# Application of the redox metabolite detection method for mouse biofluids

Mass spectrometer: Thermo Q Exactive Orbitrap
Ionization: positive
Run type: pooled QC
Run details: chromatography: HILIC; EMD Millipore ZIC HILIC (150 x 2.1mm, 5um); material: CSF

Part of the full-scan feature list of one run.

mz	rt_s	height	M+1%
139.123	1121	3.0e5	-
165.087	1122	5.9e4	-
197.017	1124	1.7e5	-
140.971	1124	1.1e5	-
196.967	1124	6.6e4	-
119.040	1136	6.7e4	-
219.983	1139	9.6e4	-
139.018	1139	6.9e4	-
128.953	1140	1.9e6	-
296.925	1140	2.5e5	-
202.921	1145	2.8e5	-
218.948	1146	1.6e5	-
362.897	1146	1.4e5	-
268.893	1146	1.4e5	-
322.879	1146	5.9e4	-
186.944	1148	1.2e5	-
226.936	1148	8.0e4	-
242.914	1149	1.0e5	-
292.908	1149	7.5e4	-
128.953	1152	5.8e6	-
308.885	1152	1.6e5	-
374.857	1152	1.1e5	-
206.943	1152	5.8e4	-
586.785	1154	5.8e4	-
139.123	1157	3.5e5	-
352.899	1157	6.8e4	-
652.757	1158	6.0e4	-
484.895	1160	1.3e5	-
498.830	1161	7.4e4	-
418.871	1161	6.5e4	-
637.778	1163	6.4e4	-
551.812	1164	7.3e4	-
168.946	1166	1.2e6	-
678.769	1166	7.8e4	-
718.801	1167	1.0e5	-
855.765	1167	7.8e4	-
626.788	1167	5.8e4	-
526.883	1169	6.8e4	-
128.948	1170	1.0e5	-
837.726	1170	6.0e4	-
